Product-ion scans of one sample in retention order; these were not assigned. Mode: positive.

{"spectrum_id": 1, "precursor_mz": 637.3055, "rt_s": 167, "mass_to_charge": [337.0230, 393.0844, 469.1133, 525.1777, 581.2393, 637.3005], "rel": [6, 6, 4, 17, 57, 100]}

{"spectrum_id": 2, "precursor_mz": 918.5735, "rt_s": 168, "mass_to_charge": [282.2804, 388.2477, 525.1754, 531.2755, 531.2979, 532.2742, 533.2723, 581.2181, 581.2439, 637.3001, 798.2078, 814.2811, 858.5894, 900.5718, 901.4838, 918.5737], "rel": [13, 6, 11, 23, 4, 10, 6, 6, 41, 100, 4, 9, 7, 5, 4, 65]}

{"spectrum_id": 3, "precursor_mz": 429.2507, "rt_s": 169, "mass_to_charge": [169.0872, 295.1911, 309.2122, 313.2036, 345.3683, 368.9892, 369.2271, 429.2488], "rel": [13, 95, 44, 52, 9, 10, 19, 100]}

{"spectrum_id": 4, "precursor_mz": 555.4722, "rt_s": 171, "mass_to_charge": [59.0642, 223.0700, 223.1543, 266.9955, 267.9954, 341.0151, 355.0647, 356.0732, 371.0948, 371.1101, 372.1075, 374.9421, 419.1671, 421.1994, 434.9612, 495.1978, 537.3124, 538.1617, 555.4695], "rel": [25, 15, 15, 37, 8, 18, 45, 51, 14, 14, 99, 19, 10, 15, 16, 11, 12, 17, 100]}

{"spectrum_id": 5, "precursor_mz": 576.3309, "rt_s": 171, "mass_to_charge": [119.0864, 133.0646, 147.1152, 263.1249, 277.2157, 397.1894, 531.2721, 559.2947, 576.3358], "rel": [36, 10, 9, 12, 6, 6, 100, 14, 51]}

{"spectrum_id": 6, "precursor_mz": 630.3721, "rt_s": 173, "mass_to_charge": [83.0892, 100.1135, 119.0867, 133.0643, 177.0988, 263.1275, 307.1280, 317.1801, 355.0545, 357.0817, 372.1162, 397.1945, 411.1728, 510.2840, 531.2706, 613.3257, 630.3795], "rel": [3, 15, 13, 3, 3, 10, 6, 2, 3, 9, 2, 16, 2, 4, 46, 12, 100]}

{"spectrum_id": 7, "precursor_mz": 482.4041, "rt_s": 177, "mass_to_charge": [89.0589, 129.0705, 133.0863, 177.1101, 206.1201, 211.0155, 212.0124, 225.0634, 229.0298, 283.0493, 283.0566, 283.1708, 341.3215, 419.3840, 429.3736, 447.3682, 447.3944, 465.1233, 465.2313, 465.2694, 465.3750, 465.3936, 482.4008], "rel": [3, 5, 14, 7, 6, 26, 5, 9, 6, 6, 8, 82, 21, 25, 18, 4, 10, 9, 7, 5, 4, 29, 100]}

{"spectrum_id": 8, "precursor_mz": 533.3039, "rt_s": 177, "mass_to_charge": [119.0867, 120.0905, 131.0834, 132.0887, 133.0649, 134.0693, 192.0906, 195.1127, 237.1658, 238.1646, 263.1300, 264.1266, 275.1202, 279.1324, 280.1277, 307.1279, 308.1143, 413.1815], "rel": [50, 41, 5, 9, 21, 6, 7, 12, 100, 51, 14, 15, 17, 8, 10, 13, 11, 5]}

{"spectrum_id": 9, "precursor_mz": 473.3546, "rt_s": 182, "mass_to_charge": [59.0660, 189.1029, 189.1102, 455.4027, 473.3564], "rel": [13, 28, 8, 100, 67]}

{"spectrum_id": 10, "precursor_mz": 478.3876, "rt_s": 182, "mass_to_charge": [88.1135, 195.0358, 373.2293, 460.3768, 478.3845], "rel": [100, 7, 5, 87, 72]}

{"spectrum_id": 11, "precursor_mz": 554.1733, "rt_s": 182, "mass_to_charge": [73.0489, 207.0332, 223.0610, 225.0419, 267.0009, 281.0526, 285.0128, 297.0830, 299.0659, 341.0198, 355.0698, 355.0988, 371.1010, 371.1238, 445.1240, 537.1310], "rel": [8, 6, 40, 9, 23, 25, 10, 8, 5, 7, 78, 5, 100, 18, 9, 14]}

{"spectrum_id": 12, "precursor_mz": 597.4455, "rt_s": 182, "mass_to_charge": [81.0766, 119.0890, 219.1812, 269.1403, 281.2414, 317.2606, 317.2807, 403.2083, 455.1393, 526.4868, 537.2741, 537.2966, 543.4952, 555.2782, 561.4690, 562.4666, 562.4862, 562.5032, 579.4202, 579.4865, 580.4982, 597.4427], "rel": [2, 3, 2, 5, 5, 3, 6, 15, 13, 7, 21, 18, 6, 6, 11, 2, 10, 25, 6, 8, 9, 100]}

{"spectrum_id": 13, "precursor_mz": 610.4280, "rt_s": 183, "mass_to_charge": [111.1159, 151.0749, 175.0780, 355.0636, 355.0793, 417.3711, 441.3675, 482.3750, 482.3989, 557.3823, 557.3926, 610.4261], "rel": [4, 44, 9, 12, 4, 77, 6, 14, 4, 10, 6, 100]}

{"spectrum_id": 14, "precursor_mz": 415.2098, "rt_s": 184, "mass_to_charge": [119.0783, 184.0766, 192.8872, 303.0809, 355.0687, 415.2125], "rel": [11, 9, 12, 8, 16, 100]}

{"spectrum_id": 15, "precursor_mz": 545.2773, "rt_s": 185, "mass_to_charge": [144.9439, 165.0273, 183.0466, 228.9999, 230.8770, 361.0923, 378.9230, 378.9463, 435.1681, 545.2845], "rel": [10, 8, 29, 25, 13, 4, 21, 4, 100, 53]}

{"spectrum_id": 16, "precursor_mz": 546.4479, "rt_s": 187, "mass_to_charge": [183.0450, 228.9948, 230.0093, 321.2351, 322.2394, 323.2498, 397.0443, 426.2556, 435.1701, 436.1676, 458.2195, 486.1985, 487.2805, 500.4515, 528.4246, 546.4407], "rel": [5, 2, 1, 3, 1, 2, 3, 1, 10, 15, 1, 2, 5, 5, 2, 100]}

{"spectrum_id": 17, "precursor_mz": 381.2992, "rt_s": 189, "mass_to_charge": [321.2013, 323.2199, 381.2960], "rel": [5, 23, 100]}

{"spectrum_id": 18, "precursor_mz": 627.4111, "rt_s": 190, "mass_to_charge": [158.9713, 166.1033, 203.1328, 219.1724, 432.4034, 433.3885, 506.3438, 567.2922, 567.3931, 609.3674, 609.3813, 610.2125, 610.4103, 627.4076], "rel": [6, 19, 5, 100, 7, 14, 7, 22, 13, 11, 14, 8, 22, 69]}

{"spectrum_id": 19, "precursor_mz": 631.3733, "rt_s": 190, "mass_to_charge": [59.0636, 119.0830, 529.1477, 571.1763, 631.3798], "rel": [17, 2, 12, 3, 100]}

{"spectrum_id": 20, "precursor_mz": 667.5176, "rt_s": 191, "mass_to_charge": [309.2090, 323.2253, 327.2193, 341.2354, 383.2467, 401.2572, 607.4935, 625.4971, 625.5189, 667.5159], "rel": [20, 32, 8, 15, 7, 1, 24, 2, 1, 100]}

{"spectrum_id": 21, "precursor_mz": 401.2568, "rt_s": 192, "mass_to_charge": [59.0613, 141.0520, 289.0672, 323.2188, 341.2284, 341.2411, 343.1878], "rel": [7, 7, 77, 100, 6, 26, 6]}

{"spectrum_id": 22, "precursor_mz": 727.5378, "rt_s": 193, "mass_to_charge": [309.2084, 323.2234, 327.2200, 341.2362, 383.2476, 443.2653, 607.4944, 667.5153, 685.5224, 727.5348], "rel": [10, 9, 4, 5, 9, 22, 12, 100, 5, 12]}

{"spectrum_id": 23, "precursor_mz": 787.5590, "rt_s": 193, "mass_to_charge": [309.2098, 327.2209, 383.2455, 401.2534, 443.2658, 461.2787, 635.4873, 653.4991, 667.5118, 727.5341, 787.5586], "rel": [22, 11, 10, 7, 90, 6, 9, 10, 21, 51, 100]}

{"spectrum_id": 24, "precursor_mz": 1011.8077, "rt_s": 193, "mass_to_charge": [309.2083, 667.5146, 685.5232, 727.5360, 1011.8073], "rel": [5, 100, 5, 15, 98]}

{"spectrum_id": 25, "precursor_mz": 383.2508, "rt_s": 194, "mass_to_charge": [323.2258, 341.2355, 359.2461, 383.2517], "rel": [100, 38, 7, 34]}

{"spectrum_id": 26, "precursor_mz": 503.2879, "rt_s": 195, "mass_to_charge": [309.2093, 323.2249, 327.2201, 341.2336, 383.2467, 401.2523, 443.2661], "rel": [58, 88, 25, 45, 39, 7, 100]}

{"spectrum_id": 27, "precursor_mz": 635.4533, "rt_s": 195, "mass_to_charge": [177.0920, 178.0945, 184.0700, 337.2036, 351.3123, 355.2156, 361.1059, 373.2044, 575.3757, 582.4030, 635.4525], "rel": [5, 2, 6, 6, 3, 19, 7, 7, 6, 3, 100]}

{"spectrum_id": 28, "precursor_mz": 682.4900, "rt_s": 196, "mass_to_charge": [324.1868, 327.2919, 337.2554, 338.2306, 342.1900, 398.2178, 416.2276, 430.2551, 664.4667, 682.4915], "rel": [25, 13, 2, 13, 2, 7, 4, 16, 33, 100]}

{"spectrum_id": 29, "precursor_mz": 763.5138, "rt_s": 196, "mass_to_charge": [309.2080, 327.2162, 383.2373, 383.2467, 401.2640, 419.1648, 419.2189, 419.2405, 419.2688, 443.2653, 635.4923, 653.5037, 667.5056, 727.5443, 746.4853, 761.0932, 763.5117], "rel": [12, 9, 2, 10, 13, 2, 5, 2, 5, 2, 20, 27, 17, 41, 2, 4, 100]}

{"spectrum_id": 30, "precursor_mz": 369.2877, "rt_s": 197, "mass_to_charge": [71.0874, 369.2903], "rel": [1, 100]}

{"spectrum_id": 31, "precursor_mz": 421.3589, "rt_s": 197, "mass_to_charge": [107.0867, 256.9998, 301.0038, 309.2115, 338.2018, 404.1515, 421.3643], "rel": [2, 6, 14, 11, 15, 16, 100]}

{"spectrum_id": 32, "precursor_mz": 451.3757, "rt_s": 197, "mass_to_charge": [59.0618, 451.3792], "rel": [10, 100]}

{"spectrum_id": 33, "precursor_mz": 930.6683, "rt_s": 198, "mass_to_charge": [351.3076, 586.3854, 604.4068, 810.5013, 826.5149, 868.5134, 870.4734, 870.5276, 912.5597, 930.6766], "rel": [83, 99, 7, 7, 5, 5, 5, 6, 11, 100]}

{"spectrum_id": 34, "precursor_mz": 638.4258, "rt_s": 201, "mass_to_charge": [59.0631, 165.0292, 297.1243, 337.0255, 353.1863, 353.2229, 354.1913, 464.9912, 470.1033, 509.1786, 518.3539, 525.1809, 525.2142, 526.1821, 526.2122, 527.0159, 543.0443, 559.2137, 561.2147, 565.2446, 576.1238, 578.1445, 578.1801, 578.2007, 581.2546, 581.2801, 582.2122, 582.2695, 602.4581, 603.0940, 603.3660, 621.3005, 621.3245, 621.4044, 636.3895, 638.4244], "rel": [24, 2, 2, 1, 4, 1, 4, 2, 1, 3, 2, 1, 2, 4, 2, 3, 1, 1, 1, 2, 1, 2, 1, 5, 3, 2, 1, 19, 1, 2, 2, 2, 5, 1, 1, 100]}

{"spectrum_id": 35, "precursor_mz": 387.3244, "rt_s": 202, "mass_to_charge": [69.0759, 134.9357, 194.9797, 233.0343, 244.1890, 327.0497, 327.0760, 327.2124, 369.2198, 369.2821, 370.1193], "rel": [7, 21, 6, 7, 23, 24, 100, 49, 34, 17, 9]}

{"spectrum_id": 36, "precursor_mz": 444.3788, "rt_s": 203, "mass_to_charge": [59.0624, 60.0829, 88.1092, 149.0267, 175.9156, 310.2133, 311.2748, 315.1838, 323.2222, 323.2408, 323.9166, 323.9940, 324.2294, 342.2342, 384.2525, 409.3019, 427.2136, 427.2938, 444.3758], "rel": [33, 6, 13, 10, 5, 40, 10, 11, 11, 22, 14, 11, 100, 31, 8, 4, 4, 16, 59]}

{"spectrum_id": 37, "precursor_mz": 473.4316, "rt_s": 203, "mass_to_charge": [59.0626, 88.1138, 112.9949, 189.0979, 279.1931, 351.2460, 353.2306, 353.2461, 369.2021, 396.3039, 413.2368, 413.2614, 413.2947, 455.3999], "rel": [17, 29, 5, 6, 7, 6, 27, 4, 6, 7, 10, 100, 7, 12]}

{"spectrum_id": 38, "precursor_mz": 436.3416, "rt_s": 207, "mass_to_charge": [71.0869, 113.1325, 149.0206, 167.0328, 187.9263, 267.0546, 279.1588, 391.2766, 391.2902, 401.2090, 401.2599, 419.2957, 436.3464], "rel": [10, 8, 57, 10, 28, 12, 4, 50, 22, 20, 20, 5, 100]}

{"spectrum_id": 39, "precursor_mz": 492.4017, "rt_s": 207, "mass_to_charge": [102.1276, 102.1419, 251.0459, 307.1035, 325.2157, 363.1703, 419.2340, 475.2990, 492.3948], "rel": [73, 11, 33, 13, 4, 65, 51, 100, 44]}

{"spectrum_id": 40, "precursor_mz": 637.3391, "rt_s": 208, "mass_to_charge": [165.0320, 297.1246, 337.0249, 353.1847, 525.1614, 581.2480, 581.2744, 581.3011, 637.3323], "rel": [5, 4, 1, 14, 10, 12, 6, 5, 100]}

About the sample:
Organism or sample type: Homo sapiens
This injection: material: plasma; clinical group: metabolic syndrome; time: visit 3
Dataset: Metabolomics Workbench ST000663 - GNPS - Metabolic Syndrome Plasma Lipidomics
MassIVE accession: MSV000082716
